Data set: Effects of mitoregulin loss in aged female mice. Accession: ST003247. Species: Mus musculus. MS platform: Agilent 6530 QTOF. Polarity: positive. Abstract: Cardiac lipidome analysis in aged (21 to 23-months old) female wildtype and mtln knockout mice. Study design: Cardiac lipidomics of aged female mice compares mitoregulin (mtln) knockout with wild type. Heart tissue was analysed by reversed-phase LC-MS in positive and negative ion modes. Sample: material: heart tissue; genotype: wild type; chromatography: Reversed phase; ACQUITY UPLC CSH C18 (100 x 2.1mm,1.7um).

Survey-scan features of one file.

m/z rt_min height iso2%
867.606 12.10 3.0e3 -
1591.029 12.10 2.8e3 71
937.671 12.10 2.5e3 -
946.710 12.10 2.5e3 -
924.795 12.10 2.0e3 -
501.408 12.10 1.8e3 -
887.688 12.11 2.5e4 21
1440.990 12.11 2.3e4 40
903.663 12.11 2.1e4 27
897.700 12.11 1.0e4 22
1423.961 12.11 4.3e3 41
940.741 12.13 1.4e4 -
986.819 12.13 5.2e3 -
910.777 12.13 4.7e3 36
913.675 12.13 3.2e3 -
1445.949 12.13 2.5e3 -
864.712 12.14 6.3e3 -
738.662 12.15 4.4e3 22
1000.832 12.15 2.9e3 -
974.820 12.15 2.0e3 -
330.335 12.16 2.3e3 -
834.750 12.19 5.4e3 24
848.768 12.19 2.6e3 37
1012.834 12.20 2.6e4 29
764.676 12.20 2.0e4 15
1494.957 12.20 6.6e3 40
1455.987 12.20 5.3e3 42
599.504 12.20 4.1e3 -
1487.936 12.20 2.6e3 56
811.611 12.20 2.6e3 -
1024.829 12.20 2.5e3 -
930.756 12.20 2.2e3 -
1029.842 12.20 2.0e3 -
1026.848 12.21 1.2e4 -
808.637 12.21 4.3e3 -
878.726 12.21 2.0e3 -
1494.443 12.21 1.8e3 -
860.768 12.22 5.4e3 26
963.686 12.22 5.0e3 -
781.651 12.22 4.2e3 -
790.693 12.23 2.4e4 18
947.712 12.23 1.2e4 25
874.785 12.23 3.1e3 -
1002.814 12.23 3.1e3 46
901.686 12.23 2.8e3 -
972.775 12.23 1.8e3 -
980.772 12.24 4.8e3 41
988.801 12.24 3.5e3 -
997.729 12.26 2.6e4 27
1076.864 12.26 1.4e4 37
1013.701 12.26 9.8e3 38
1048.831 12.26 3.2e3 -
1062.849 12.27 2.7e4 34
904.741 12.27 3.5e3 -
1074.847 12.27 2.3e3 -
1021.802 12.28 4.8e3 -
756.691 12.28 3.4e3 -
242.284 12.28 2.7e3 -
1042.789 12.29 5.8e3 -
1044.802 12.32 1.5e4 33
1475.994 12.32 1.3e4 43
1497.979 12.32 8.2e3 -
937.803 12.32 4.1e3 -
1506.000 12.32 2.5e3 46
1521.983 12.33 2.9e4 42
950.814 12.33 3.8e3 32
356.351 12.33 2.3e3 -
1114.871 12.33 2.2e3 36
1018.788 12.34 2.7e4 37
900.800 12.34 6.5e3 -
1088.864 12.34 3.4e3 38
872.732 12.34 2.1e3 -
886.786 12.35 1.4e4 24
890.738 12.35 5.7e3 -
1024.783 12.36 1.9e3 -
1526.007 12.38 5.1e3 57
837.634 12.38 3.1e3 30
1547.994 12.38 2.8e3 70
1455.005 12.38 2.5e3 -
1543.039 12.39 2.6e4 51
840.710 12.39 1.5e4 -
821.665 12.39 6.1e3 -
899.745 12.39 1.9e3 -
930.758 12.40 3.8e3 -
1023.747 12.40 3.1e3 -
846.683 12.41 2.1e3 -
1568.017 12.41 2.0e3 -
1015.848 12.42 6.2e3 14
954.764 12.42 2.4e3 -
915.706 12.42 2.3e3 -
318.148 12.42 1.9e3 -
960.807 12.42 1.9e3 -
939.687 12.43 1.8e4 28
950.745 12.43 8.5e3 -
965.703 12.43 6.1e3 -
331.161 12.43 5.8e3 -
863.657 12.43 5.8e3 -
871.687 12.43 4.7e3 -
1567.033 12.43 2.3e3 -
989.837 12.45 2.2e4 -
1002.849 12.45 1.8e4 -
847.681 12.45 1.6e4 18
980.807 12.45 2.0e3 -
854.726 12.46 2.9e3 -
982.797 12.46 2.2e3 -
912.802 12.47 1.7e4 23
926.816 12.47 1.1e4 26
1416.990 12.47 3.1e3 46
980.786 12.48 2.6e3 -
887.665 12.48 2.3e3 -
1064.865 12.49 1.6e4 32
1038.849 12.49 1.4e4 -
1015.717 12.49 1.3e4 34
317.145 12.49 1.2e4 -
989.702 12.49 1.2e4 36
1078.881 12.49 1.0e4 33
303.129 12.49 9.4e3 -
983.790 12.49 1.8e3 -
1052.864 12.51 9.9e3 31
1050.842 12.51 2.8e3 -
873.696 12.52 2.8e4 20
886.681 12.52 4.1e3 -
778.690 12.52 2.2e3 -
897.704 12.53 2.1e4 -
947.724 12.53 1.3e4 -
889.670 12.53 9.5e3 27
913.671 12.53 6.7e3 -
1040.857 12.53 4.9e3 -
963.686 12.53 4.8e3 -
765.094 12.53 4.1e3 -
1024.827 12.53 2.8e3 -
952.830 12.54 2.1e4 25
1443.004 12.54 1.8e4 39
963.820 12.54 1.3e4 -
1044.803 12.54 1.0e4 55
1012.832 12.55 8.3e3 -
1425.977 12.55 3.7e3 43
706.651 12.55 3.3e3 -
804.710 12.55 2.6e3 28
1447.960 12.55 2.3e3 -
992.760 12.55 2.0e3 -
976.831 12.56 1.4e4 -
623.005 12.56 7.7e3 -
1244.993 12.56 3.8e3 43
991.837 12.58 2.8e3 -
960.783 12.58 1.8e3 -
906.748 12.59 4.9e3 -
915.684 12.60 2.0e4 29
1458.001 12.60 3.4e3 43
1020.803 12.62 2.1e4 -
961.821 12.64 2.0e4 -
962.818 12.64 2.0e4 -
300.201 12.64 7.2e3 -
830.725 12.64 4.6e3 24
932.772 12.65 1.5e4 29
481.414 12.65 7.3e3 -
1017.859 12.66 9.2e3 -
1027.852 12.66 4.7e3 -
1018.838 12.66 2.3e3 -
966.707 12.67 2.2e4 -
1030.873 12.67 2.1e4 -
865.699 12.67 1.4e4 -
936.786 12.67 1.1e4 -
908.753 12.67 1.1e4 -
953.818 12.67 1.0e4 -
884.734 12.67 9.8e3 -
1478.012 12.67 9.7e3 -
197.080 12.67 8.5e3 -
1480.011 12.67 4.6e3 22
1200.894 12.67 3.6e3 42
986.812 12.67 2.5e3 -
903.650 12.67 2.3e3 -
887.681 12.68 9.9e3 -
1003.839 12.71 8.9e3 -
939.680 12.71 4.7e3 -
1493.005 12.71 4.5e3 -
986.797 12.71 2.4e3 -
1519.018 12.72 2.6e4 55
1520.020 12.72 2.5e4 26
1501.994 12.72 6.5e3 -
740.673 12.72 3.9e3 -
1503.999 12.72 2.6e3 -
1516.996 12.72 1.9e3 -
1519.032 12.73 2.6e4 54
766.686 12.73 1.2e4 -
956.768 12.73 7.2e3 -
836.763 12.73 4.2e3 23
751.557 12.73 3.2e3 -
1523.991 12.73 2.7e3 -
1038.836 12.74 1.8e4 -
1053.855 12.74 1.1e4 -
938.809 12.74 1.1e4 -
982.781 12.74 5.0e3 -
1017.711 12.74 4.5e3 -
1081.884 12.74 2.9e3 -
850.778 12.74 2.8e3 -
974.731 12.75 2.2e4 -
1038.845 12.75 1.9e4 88
1052.852 12.75 1.4e4 -
989.695 12.75 1.1e4 -
